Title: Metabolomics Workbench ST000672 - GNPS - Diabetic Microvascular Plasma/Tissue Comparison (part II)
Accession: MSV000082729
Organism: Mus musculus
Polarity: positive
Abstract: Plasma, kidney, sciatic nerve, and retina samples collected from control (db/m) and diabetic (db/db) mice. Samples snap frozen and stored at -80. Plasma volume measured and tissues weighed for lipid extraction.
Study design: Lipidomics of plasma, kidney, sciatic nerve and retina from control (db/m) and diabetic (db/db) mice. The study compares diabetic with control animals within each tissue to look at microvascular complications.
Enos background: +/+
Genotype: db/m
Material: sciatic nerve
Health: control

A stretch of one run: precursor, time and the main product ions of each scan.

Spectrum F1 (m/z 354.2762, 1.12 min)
Ion at 88.1134, int. 1000
Ion at 354.2715, int. 754
Ion at 296.1627, int. 93
Ion at 271.1101, int. 89
Ion at 192.9168, int. 75
Ion at 103.0765, int. 55
Ion at 59.0614, int. 21

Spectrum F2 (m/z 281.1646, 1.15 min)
Ion at 151.0280, int. 1000
Ion at 150.0265, int. 805
Ion at 281.1672, int. 603
Ion at 149.0225, int. 596
Ion at 207.0931, int. 264
Ion at 239.1484, int. 145
Ion at 206.0847, int. 102
Ion at 57.0714, int. 72
Ion at 84.0818, int. 52
Ion at 121.0254, int. 52
Ion at 122.0321, int. 27
Ion at 198.1206, int. 23
Ion at 161.0079, int. 21
Ion at 65.0463, int. 20
Ion at 127.1003, int. 18
Ion at 123.0281, int. 18
Ion at 98.9738, int. 16
Ion at 94.0395, int. 16
Ion at 263.2349, int. 13
Ion at 159.0359, int. 10

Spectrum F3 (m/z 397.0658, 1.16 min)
Ion at 216.9440, int. 1000
Ion at 85.0261, int. 383
Ion at 356.1861, int. 320
Ion at 88.1103, int. 319
Ion at 337.2038, int. 312
Ion at 173.0877, int. 298
Ion at 276.9167, int. 282
Ion at 59.0642, int. 261
Ion at 213.1120, int. 248
Ion at 135.0771, int. 197
Ion at 256.9718, int. 181
Ion at 254.8923, int. 181
Ion at 88.1183, int. 177
Ion at 102.1263, int. 172
Ion at 207.0964, int. 163
Ion at 380.3237, int. 110
Ion at 102.1384, int. 57

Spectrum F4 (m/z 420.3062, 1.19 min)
Ion at 420.3091, int. 1000
Ion at 361.2341, int. 830
Ion at 325.0411, int. 245
Ion at 312.9980, int. 135
Ion at 360.0549, int. 102
Ion at 297.0034, int. 92
Ion at 88.1147, int. 57
Ion at 315.9954, int. 54
Ion at 281.0172, int. 51
Ion at 343.2088, int. 43
Ion at 313.0132, int. 41
Ion at 268.9861, int. 38
Ion at 284.9705, int. 26
Ion at 123.1180, int. 8

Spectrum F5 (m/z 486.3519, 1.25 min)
Ion at 486.3551, int. 1000
Ion at 88.1101, int. 232
Ion at 399.2439, int. 169
Ion at 100.1113, int. 115
Ion at 280.9586, int. 52
Ion at 88.1160, int. 35
Ion at 260.0073, int. 25

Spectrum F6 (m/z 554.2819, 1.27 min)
Ion at 413.2702, int. 1000
Ion at 554.2863, int. 994
Ion at 131.0871, int. 44
Ion at 119.0826, int. 17

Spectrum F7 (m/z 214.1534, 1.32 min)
Ion at 214.1519, int. 1000
Ion at 155.0835, int. 627
Ion at 197.1362, int. 498
Ion at 127.0869, int. 379
Ion at 113.0358, int. 369
Ion at 197.1234, int. 316
Ion at 197.0909, int. 199
Ion at 85.0380, int. 163
Ion at 102.0934, int. 107
Ion at 172.1400, int. 93
Ion at 95.0845, int. 35

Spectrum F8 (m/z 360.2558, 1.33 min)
Ion at 360.2516, int. 1000
Ion at 163.0737, int. 906
Ion at 343.1537, int. 402
Ion at 214.9565, int. 312
Ion at 105.0341, int. 305
Ion at 122.0252, int. 284
Ion at 88.1132, int. 144
Ion at 277.1129, int. 102
Ion at 343.0966, int. 85
Ion at 105.0024, int. 63
Ion at 156.9601, int. 58
Ion at 240.9945, int. 48
Ion at 154.9341, int. 38
Ion at 163.0947, int. 20
Ion at 119.0891, int. 17
Ion at 102.1290, int. 15

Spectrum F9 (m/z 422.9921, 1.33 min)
Ion at 214.9859, int. 1000
Ion at 340.2203, int. 719
Ion at 282.2763, int. 491
Ion at 214.9497, int. 428
Ion at 88.1155, int. 305
Ion at 101.1046, int. 294
Ion at 59.0619, int. 75

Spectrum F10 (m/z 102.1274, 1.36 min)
Ion at 102.1295, int. 1000
Ion at 60.0479, int. 502
Ion at 60.0843, int. 325
Ion at 58.0702, int. 25
Ion at 57.0733, int. 9
Ion at 74.0985, int. 8
Ion at 61.0692, int. 7

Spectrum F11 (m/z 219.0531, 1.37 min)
Ion at 98.9758, int. 1000
Ion at 158.9953, int. 312
Ion at 159.0316, int. 301
Ion at 54.9886, int. 103
Ion at 203.1466, int. 91
Ion at 157.0513, int. 40
Ion at 135.0423, int. 28
Ion at 116.9831, int. 17
Ion at 96.9956, int. 16

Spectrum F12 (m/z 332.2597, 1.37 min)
Ion at 332.2634, int. 1000
Ion at 149.0600, int. 771
Ion at 315.2407, int. 549
Ion at 119.0890, int. 492
Ion at 237.2276, int. 335
Ion at 315.1330, int. 300
Ion at 91.0518, int. 242
Ion at 212.2358, int. 211
Ion at 105.0363, int. 198
Ion at 149.0226, int. 118
Ion at 207.0359, int. 104
Ion at 88.1106, int. 102
Ion at 149.1280, int. 89
Ion at 315.2608, int. 86
Ion at 297.2053, int. 83
Ion at 297.2393, int. 83
Ion at 121.1047, int. 80
Ion at 185.1490, int. 66
Ion at 118.0925, int. 52
Ion at 100.1088, int. 48
Ion at 254.0109, int. 38

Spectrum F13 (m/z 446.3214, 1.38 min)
Ion at 387.2457, int. 1000
Ion at 395.2751, int. 131
Ion at 303.2310, int. 66
Ion at 429.2897, int. 59
Ion at 59.0664, int. 22

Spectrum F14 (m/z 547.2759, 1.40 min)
Ion at 547.2763, int. 1000
Ion at 530.3757, int. 808
Ion at 529.3709, int. 209
Ion at 184.0712, int. 161
Ion at 292.2284, int. 140
Ion at 404.2321, int. 132
Ion at 403.2292, int. 124
Ion at 133.0834, int. 115
Ion at 247.2085, int. 94
Ion at 336.2487, int. 74
Ion at 383.1335, int. 74
Ion at 59.0684, int. 59
Ion at 248.2072, int. 55
Ion at 185.0750, int. 50
Ion at 121.0701, int. 45
Ion at 209.1162, int. 42
Ion at 59.0617, int. 42
Ion at 177.1147, int. 41
Ion at 166.0964, int. 37
Ion at 450.4025, int. 37
Ion at 134.0869, int. 34
Ion at 291.2219, int. 33
Ion at 89.0562, int. 33
Ion at 344.1999, int. 32
Ion at 165.0931, int. 30
Ion at 488.2503, int. 26
Ion at 487.2466, int. 26
Ion at 119.0905, int. 25

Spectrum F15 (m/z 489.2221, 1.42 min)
Ion at 489.2164, int. 1000
Ion at 392.3506, int. 846
Ion at 472.3398, int. 673
Ion at 105.0697, int. 355
Ion at 426.9698, int. 307
Ion at 314.8401, int. 264
Ion at 105.0768, int. 190
Ion at 227.0641, int. 168
Ion at 392.3356, int. 147
Ion at 133.0871, int. 86
Ion at 428.1503, int. 77
Ion at 338.9474, int. 68
Ion at 89.0573, int. 58
Ion at 211.0547, int. 54

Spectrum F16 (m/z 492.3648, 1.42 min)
Ion at 492.3649, int. 1000
Ion at 419.2385, int. 400
Ion at 475.2897, int. 331
Ion at 363.1740, int. 290
Ion at 475.3049, int. 215
Ion at 251.0424, int. 215
Ion at 448.2383, int. 124
Ion at 307.1051, int. 101
Ion at 102.1289, int. 82
Ion at 307.1172, int. 80
Ion at 184.0695, int. 74
Ion at 343.1843, int. 52
Ion at 369.0126, int. 50
Ion at 432.1870, int. 41
Ion at 475.1754, int. 28
Ion at 405.2487, int. 26
Ion at 102.1363, int. 18
Ion at 148.0739, int. 13

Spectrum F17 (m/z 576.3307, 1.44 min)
Ion at 576.3298, int. 1000
Ion at 88.1131, int. 280
Ion at 455.1867, int. 273
Ion at 496.4213, int. 149
Ion at 516.2307, int. 120
Ion at 479.3982, int. 88
Ion at 516.2529, int. 78
Ion at 479.1810, int. 41
Ion at 489.2274, int. 31
Ion at 518.3151, int. 27
Ion at 462.9893, int. 26
Ion at 496.3789, int. 22
Ion at 516.1773, int. 18
Ion at 459.2387, int. 17
Ion at 319.1909, int. 14
Ion at 517.2473, int. 14
Ion at 517.2986, int. 14
Ion at 340.2817, int. 11
Ion at 518.2863, int. 9
Ion at 515.1389, int. 9
Ion at 497.9666, int. 9
Ion at 88.0770, int. 7
Ion at 192.9500, int. 6

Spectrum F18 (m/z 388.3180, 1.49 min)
Ion at 371.3339, int. 1000
Ion at 129.0535, int. 902
Ion at 59.0621, int. 769
Ion at 371.1109, int. 571
Ion at 88.1170, int. 556
Ion at 267.1571, int. 484
Ion at 241.1763, int. 460
Ion at 100.1131, int. 371
Ion at 271.2107, int. 366
Ion at 147.0711, int. 360
Ion at 259.1790, int. 358
Ion at 105.0683, int. 228
Ion at 101.0650, int. 223
Ion at 371.3067, int. 143
Ion at 370.2807, int. 143
Ion at 111.0423, int. 117

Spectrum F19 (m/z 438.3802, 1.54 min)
Ion at 239.1510, int. 1000
Ion at 421.2529, int. 569
Ion at 421.3464, int. 569
Ion at 421.3380, int. 427
Ion at 339.2767, int. 213
Ion at 133.0853, int. 200
Ion at 121.0930, int. 153
Ion at 102.1264, int. 105
Ion at 222.1238, int. 103
Ion at 88.1131, int. 98
Ion at 100.1103, int. 69
Ion at 385.3188, int. 68
Ion at 239.1711, int. 54
Ion at 173.0236, int. 46
Ion at 89.0576, int. 33

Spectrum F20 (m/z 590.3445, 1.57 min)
Ion at 590.3486, int. 1000
Ion at 88.1134, int. 150
Ion at 510.4211, int. 142
Ion at 493.3989, int. 103
Ion at 573.1938, int. 86
Ion at 573.4020, int. 74
Ion at 530.1949, int. 71
Ion at 573.3872, int. 64
Ion at 528.1932, int. 59
Ion at 486.1218, int. 45
Ion at 385.2122, int. 40
Ion at 367.1853, int. 29
Ion at 133.0841, int. 24
Ion at 528.2548, int. 24
Ion at 510.4509, int. 23
Ion at 493.4247, int. 23
Ion at 492.2184, int. 23
Ion at 528.2346, int. 21
Ion at 60.0883, int. 12
Ion at 431.1890, int. 11

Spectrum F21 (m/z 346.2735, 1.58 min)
Ion at 346.2735, int. 1000
Ion at 329.0056, int. 532
Ion at 98.9846, int. 278
Ion at 252.9939, int. 154
Ion at 174.9906, int. 149
Ion at 176.9880, int. 125
Ion at 91.0543, int. 71
Ion at 269.1771, int. 59
Ion at 250.9997, int. 46
Ion at 329.0880, int. 26
Ion at 329.2385, int. 26
Ion at 268.1650, int. 24
Ion at 253.0068, int. 23
Ion at 161.1359, int. 18
Ion at 80.9850, int. 17
Ion at 286.0364, int. 16
Ion at 55.0565, int. 14
Ion at 100.1186, int. 10
Ion at 88.1136, int. 9
Ion at 83.0840, int. 9
Ion at 329.2008, int. 9
Ion at 59.0625, int. 7

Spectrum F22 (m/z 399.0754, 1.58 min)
Ion at 296.2970, int. 1000
Ion at 381.3274, int. 826
Ion at 256.9683, int. 646
Ion at 299.1657, int. 558
Ion at 199.0773, int. 531
Ion at 85.0301, int. 427
Ion at 338.9731, int. 420
Ion at 338.9633, int. 303
Ion at 341.2556, int. 260
Ion at 338.9468, int. 260
Ion at 199.1459, int. 199
Ion at 296.2844, int. 162
Ion at 59.0634, int. 126
Ion at 340.2681, int. 87
Ion at 299.1548, int. 81
Ion at 101.0921, int. 71
Ion at 86.0307, int. 44
Ion at 57.0723, int. 35

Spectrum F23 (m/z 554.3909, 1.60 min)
Ion at 496.3372, int. 1000
Ion at 554.3918, int. 148
Ion at 184.0724, int. 112
Ion at 478.3289, int. 68
Ion at 104.1081, int. 25
Ion at 413.2993, int. 17
Ion at 494.2283, int. 15
Ion at 457.2040, int. 15

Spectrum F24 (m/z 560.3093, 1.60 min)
Ion at 560.3061, int. 1000
Ion at 439.1900, int. 326
Ion at 500.2401, int. 281
Ion at 501.2369, int. 244
Ion at 543.3849, int. 51
Ion at 543.4116, int. 51
Ion at 439.2100, int. 45
Ion at 162.9539, int. 44
Ion at 504.2786, int. 28
Ion at 499.2107, int. 28
Ion at 543.3694, int. 14
Ion at 501.2089, int. 14
Ion at 161.9575, int. 12
Ion at 86.1008, int. 12
Ion at 136.9365, int. 11
Ion at 499.1303, int. 7
Ion at 133.0889, int. 5

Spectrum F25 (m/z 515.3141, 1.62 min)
Ion at 515.3098, int. 1000
Ion at 431.1821, int. 112
Ion at 454.1867, int. 92
Ion at 478.3258, int. 70
Ion at 339.3042, int. 40
Ion at 104.1080, int. 38
Ion at 104.1155, int. 33

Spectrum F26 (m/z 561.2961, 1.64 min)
Ion at 440.1909, int. 1000
Ion at 501.2496, int. 829
Ion at 462.2997, int. 396
Ion at 502.2385, int. 333
Ion at 501.2689, int. 281
Ion at 439.1826, int. 254
Ion at 59.0637, int. 204
Ion at 501.3322, int. 197
Ion at 262.2162, int. 183
Ion at 440.2183, int. 158
Ion at 531.7894, int. 145
Ion at 531.3059, int. 116
Ion at 162.9641, int. 107
Ion at 502.2596, int. 94
Ion at 501.2209, int. 94
Ion at 544.3561, int. 59
Ion at 444.2781, int. 53
Ion at 404.2288, int. 50
Ion at 544.3833, int. 49
Ion at 161.9592, int. 48
Ion at 335.1753, int. 46
Ion at 308.2950, int. 44
Ion at 104.1079, int. 38

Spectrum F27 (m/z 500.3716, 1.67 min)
Ion at 500.3691, int. 1000
Ion at 439.1912, int. 257
Ion at 374.9683, int. 45
Ion at 374.9601, int. 32
Ion at 483.3457, int. 22
Ion at 346.9476, int. 18
Ion at 104.1121, int. 13
Ion at 399.2301, int. 13
Ion at 161.9558, int. 13
Ion at 161.9675, int. 8
Ion at 457.1822, int. 7
Ion at 102.1299, int. 7

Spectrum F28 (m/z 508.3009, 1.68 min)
Ion at 367.2835, int. 1000
Ion at 508.2998, int. 544
Ion at 478.3305, int. 77
Ion at 184.0780, int. 32
Ion at 367.3105, int. 30
Ion at 88.1170, int. 29
Ion at 265.2458, int. 25
Ion at 104.1055, int. 24
Ion at 367.3269, int. 15
Ion at 339.2861, int. 14

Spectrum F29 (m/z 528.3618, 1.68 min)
Ion at 528.3569, int. 1000
Ion at 469.2933, int. 304
Ion at 339.2884, int. 82
Ion at 387.2867, int. 73
Ion at 313.2627, int. 51
Ion at 345.2991, int. 47
Ion at 431.1828, int. 37
Ion at 431.2306, int. 34
Ion at 104.1086, int. 27
Ion at 498.7810, int. 22
Ion at 510.3005, int. 20
Ion at 457.2018, int. 19
Ion at 289.2681, int. 19
Ion at 372.1884, int. 17
Ion at 425.2581, int. 11
Ion at 86.1026, int. 11
Ion at 497.7865, int. 10
Ion at 492.2314, int. 10
Ion at 484.1762, int. 10
Ion at 161.0178, int. 8
Ion at 88.1110, int. 8
Ion at 138.1367, int. 8

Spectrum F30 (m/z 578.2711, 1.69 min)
Ion at 457.2003, int. 1000
Ion at 518.2534, int. 983
Ion at 321.2102, int. 78
Ion at 518.3018, int. 49
Ion at 475.2086, int. 33
Ion at 526.3044, int. 28
Ion at 483.8781, int. 27
Ion at 192.9585, int. 26
Ion at 136.9307, int. 16
Ion at 262.0843, int. 15
Ion at 520.3312, int. 14
Ion at 161.9684, int. 12
